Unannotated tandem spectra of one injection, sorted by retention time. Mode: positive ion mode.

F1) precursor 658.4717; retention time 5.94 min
mz: [459.1711, 438.1960, 437.1946, 368.9246, 246.7516, 245.2672, 244.2632, 244.1945, 106.9630, 101.1138]
I: [7, 11, 11, 7, 7, 44, 100, 8, 7, 11]

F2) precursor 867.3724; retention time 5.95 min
mz: [732.0530, 678.0439, 661.8008, 612.9332, 563.8420, 455.5362, 455.1732, 454.1661, 453.1669, 438.2010]
I: [11, 12, 11, 12, 10, 11, 22, 36, 100, 19]

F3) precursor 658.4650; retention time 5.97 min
mz: [465.0377, 438.1938, 437.1931, 394.9615, 368.9929, 245.2650, 244.2633, 244.1383, 243.2907, 242.2867]
I: [6, 7, 12, 6, 6, 41, 100, 6, 8, 15]

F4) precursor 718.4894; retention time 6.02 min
mz: [575.4987, 563.0494, 438.1987, 437.1956, 408.9386, 322.2301, 305.2884, 304.2852, 237.0042, 83.0860]
I: [16, 10, 11, 39, 9, 10, 19, 100, 9, 9]

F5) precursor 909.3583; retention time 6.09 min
mz: [499.1640, 497.1462, 495.2043, 495.1541, 492.1351, 491.1310, 489.1323, 439.2121, 438.1927, 437.1938]
I: [17, 6, 6, 21, 6, 6, 7, 6, 30, 100]

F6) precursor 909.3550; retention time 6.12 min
mz: [499.1673, 497.1522, 496.1479, 495.1497, 492.1374, 491.1302, 440.2040, 439.2000, 438.1949, 437.1931]
I: [22, 4, 8, 18, 4, 11, 4, 9, 26, 100]

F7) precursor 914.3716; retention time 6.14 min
mz: [500.1706, 499.2455, 499.1610, 497.1516, 495.1635, 487.1798, 439.2000, 438.1978, 437.2475, 437.1931]
I: [24, 10, 81, 26, 11, 9, 28, 75, 12, 100]

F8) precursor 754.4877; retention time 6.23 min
mz: [711.1905, 661.9854, 588.9156, 475.9605, 438.1912, 437.1918, 355.2773, 319.8723, 183.7770, 113.9657]
I: [12, 15, 13, 12, 30, 100, 13, 12, 16, 12]

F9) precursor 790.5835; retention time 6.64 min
mz: [701.9806, 605.5543, 427.9276, 185.0770, 184.0738, 180.9076, 175.1283, 162.9949, 120.9890, 117.0911]
I: [11, 18, 11, 14, 100, 11, 21, 13, 13, 12]

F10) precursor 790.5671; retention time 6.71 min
mz: [724.9431, 606.5356, 605.5480, 492.2383, 223.1412, 184.1029, 184.0717, 181.2228, 117.0935, 115.0781]
I: [15, 16, 40, 14, 16, 15, 100, 15, 14, 27]

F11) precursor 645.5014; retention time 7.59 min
mz: [347.2198, 346.2391, 345.2869, 345.2366, 340.2229, 323.2649, 237.1228, 162.9994, 147.0766, 141.0948]
I: [9, 45, 11, 100, 12, 11, 11, 10, 9, 11]

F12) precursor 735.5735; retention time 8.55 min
mz: [735.5759, 597.4802, 561.4836, 381.2870, 380.2857, 379.2826, 202.2532, 185.0746, 184.0722, 164.0045]
I: [2, 4, 2, 7, 26, 100, 2, 3, 53, 3]

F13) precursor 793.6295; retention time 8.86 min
mz: [609.4911, 607.5508, 605.5481, 587.5015, 409.3243, 250.1795, 221.1726, 185.0765, 184.0733, 146.9801]
I: [18, 10, 24, 11, 9, 9, 13, 20, 100, 21]

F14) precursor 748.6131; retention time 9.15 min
mz: [748.6171, 607.5496, 606.6639, 606.5551, 605.5469, 561.4880, 385.2341, 185.0761, 184.0735, 91.0545]
I: [11, 12, 6, 11, 20, 7, 6, 13, 100, 6]

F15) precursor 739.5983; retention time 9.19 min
mz: [682.4739, 680.4888, 601.5159, 599.5027, 556.5126, 382.3026, 381.2958, 185.0773, 184.0723, 164.0094]
I: [46, 32, 80, 36, 19, 29, 100, 25, 90, 32]

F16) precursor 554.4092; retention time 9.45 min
mz: [551.6299, 534.5225, 412.3874, 411.3824, 282.2789, 278.2827, 264.2683, 233.1693, 157.1211, 117.0906]
I: [16, 26, 27, 36, 22, 21, 100, 14, 16, 15]

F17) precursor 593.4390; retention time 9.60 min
mz: [591.5056, 591.3844, 590.5605, 327.1977, 325.2624, 313.2767, 310.3103, 284.8059, 137.0952, 89.0604]
I: [28, 100, 20, 15, 15, 20, 21, 16, 15, 16]

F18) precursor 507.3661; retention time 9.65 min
mz: [507.3693, 452.7364, 287.1735, 251.1382, 195.1044, 179.0646, 155.0439, 153.0897, 137.0537, 115.0825]
I: [100, 14, 13, 14, 17, 14, 15, 14, 13, 14]

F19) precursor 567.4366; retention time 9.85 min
mz: [425.4031, 310.3110, 299.3044, 282.2786, 266.1375, 249.1329, 248.1270, 221.1148, 220.1331, 202.1216]
I: [22, 14, 12, 30, 49, 27, 100, 14, 25, 33]

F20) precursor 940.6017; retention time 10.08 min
mz: [940.5998, 937.7357, 751.4215, 747.4919, 733.4223, 695.3768, 582.2368, 528.3073, 472.2457, 416.1800]
I: [100, 17, 14, 15, 17, 14, 17, 18, 13, 18]

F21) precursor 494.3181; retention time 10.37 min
mz: [434.4447, 405.3230, 365.1647, 310.1093, 309.1070, 254.0449, 253.0805, 253.0431, 177.0918, 149.1309]
I: [16, 18, 100, 22, 56, 22, 15, 43, 15, 14]

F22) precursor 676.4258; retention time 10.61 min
mz: [676.4273, 674.4979, 673.5045, 672.5941, 575.5101, 551.3323, 395.2940, 249.2184, 139.0929, 127.1521]
I: [63, 100, 82, 34, 30, 39, 25, 24, 25, 26]

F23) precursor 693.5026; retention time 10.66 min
mz: [691.4663, 598.4836, 577.5046, 576.5049, 575.5038, 549.5479, 203.1302, 145.0881, 96.9324, 87.0444]
I: [15, 26, 16, 41, 100, 15, 25, 15, 15, 25]

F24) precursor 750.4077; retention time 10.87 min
mz: [748.4922, 747.5677, 713.3820, 712.3766, 711.3820, 710.3833, 709.3802, 606.5464, 184.0714, 164.0112]
I: [19, 24, 20, 26, 49, 46, 100, 18, 35, 21]

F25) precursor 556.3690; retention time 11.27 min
mz: [554.5560, 537.5557, 465.4962, 305.1620, 297.2992, 272.9783, 268.0511, 255.0447, 127.0765, 117.0870]
I: [100, 69, 73, 81, 73, 77, 80, 69, 73, 68]

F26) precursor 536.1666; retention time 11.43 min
mz: [326.9669, 300.0666, 299.3077, 299.0622, 283.2791, 282.2803, 281.0532, 262.2550, 221.0861, 147.0647]
I: [34, 29, 34, 51, 25, 100, 43, 28, 23, 27]

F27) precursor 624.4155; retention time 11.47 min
mz: [608.3978, 607.3885, 553.3318, 552.3300, 551.3250, 496.2686, 495.3405, 495.2650, 439.2030, 400.2528]
I: [16, 32, 15, 32, 66, 58, 12, 100, 29, 11]

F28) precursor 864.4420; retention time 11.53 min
mz: [864.4368, 806.5695, 717.4413, 430.2517, 429.2531, 428.2604, 417.2286, 415.2127, 263.1242, 119.0847]
I: [100, 28, 20, 49, 82, 37, 20, 25, 20, 27]

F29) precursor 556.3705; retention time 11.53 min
mz: [554.5655, 554.3706, 514.4207, 327.1984, 285.2667, 264.2627, 263.2371, 240.9622, 115.0718, 110.0733]
I: [51, 56, 100, 54, 50, 72, 53, 53, 59, 57]

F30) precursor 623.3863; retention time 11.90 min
mz: [623.3895, 569.3275, 512.2711, 511.2626, 456.2072, 455.2014, 400.1365, 399.1371, 363.1677, 313.2733]
I: [31, 27, 56, 97, 32, 100, 29, 44, 34, 31]

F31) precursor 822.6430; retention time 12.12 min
mz: [822.6465, 696.4976, 630.6193, 535.1630, 313.2794, 252.2655, 252.2024, 227.1295, 184.0765, 91.9465]
I: [100, 7, 6, 7, 7, 13, 7, 8, 9, 9]

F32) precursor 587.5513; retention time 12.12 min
mz: [587.5517, 585.5660, 585.5307, 388.2041, 341.3579, 284.2669, 216.9258, 206.8937, 176.9931, 103.0763]
I: [100, 17, 27, 15, 12, 12, 12, 12, 12, 13]

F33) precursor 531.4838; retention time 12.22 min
mz: [531.4882, 529.5460, 529.4196, 314.1800, 302.9988, 280.8677, 243.1142, 240.1847, 225.0873, 135.0177]
I: [100, 19, 22, 18, 22, 18, 22, 17, 21, 19]

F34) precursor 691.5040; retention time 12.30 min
mz: [689.4423, 597.4865, 576.5093, 575.5003, 574.4868, 313.2689, 186.1282, 123.1159, 95.1008, 87.0457]
I: [15, 20, 44, 100, 16, 16, 15, 14, 17, 14]

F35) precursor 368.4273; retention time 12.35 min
mz: [368.4253, 325.3272, 324.3307, 213.1136, 186.0996, 176.0691, 162.0550, 151.0139, 121.1040, 101.0422]
I: [100, 11, 31, 22, 14, 14, 13, 15, 15, 13]

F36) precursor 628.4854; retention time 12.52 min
mz: [562.4978, 561.5004, 560.5771, 560.4976, 337.2825, 313.2694, 275.2083, 226.9511, 135.1163, 97.1038]
I: [21, 53, 6, 100, 12, 14, 6, 7, 6, 9]

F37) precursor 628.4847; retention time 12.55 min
mz: [575.4803, 563.5079, 562.5012, 561.4999, 561.3814, 560.4978, 337.2694, 313.2729, 175.1479, 109.1018]
I: [5, 6, 5, 45, 5, 100, 9, 13, 5, 5]

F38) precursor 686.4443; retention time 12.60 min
mz: [684.5869, 575.4970, 561.5023, 560.4995, 311.2964, 213.2164, 171.1125, 117.0974, 117.0522, 99.0767]
I: [19, 38, 34, 100, 13, 15, 15, 15, 15, 14]

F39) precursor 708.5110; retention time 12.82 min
mz: [665.4572, 664.4523, 663.4522, 608.3859, 607.3904, 552.3364, 551.3287, 496.2637, 495.2667, 184.0733]
I: [21, 48, 73, 52, 100, 40, 90, 24, 76, 21]

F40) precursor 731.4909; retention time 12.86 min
mz: [688.4439, 687.4435, 686.4384, 686.3557, 685.4357, 685.3674, 589.5157, 491.4937, 159.0997, 117.0969]
I: [27, 100, 78, 6, 18, 7, 9, 6, 6, 7]

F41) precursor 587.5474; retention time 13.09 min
mz: [587.5480, 584.6133, 499.3015, 285.3226, 284.8326, 271.1058, 257.9128, 216.9191, 121.0497, 109.0982]
I: [100, 22, 12, 13, 16, 13, 13, 13, 17, 14]

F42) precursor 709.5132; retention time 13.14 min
mz: [664.4586, 663.4524, 608.3936, 607.3895, 553.3468, 552.3278, 551.3295, 495.2679, 439.1978, 184.0719]
I: [33, 50, 26, 100, 17, 17, 39, 24, 16, 24]

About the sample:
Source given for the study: Homo sapiens
MS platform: maXis
Preparation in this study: Sputum-derived communities cultured in tubes, sectioned by depth, extracted with solvent; LC-MS/MS on a Bruker maXis.
Treatment: untreated
Material: sputum culture section
Project: 3D WinCF Tubes
MassIVE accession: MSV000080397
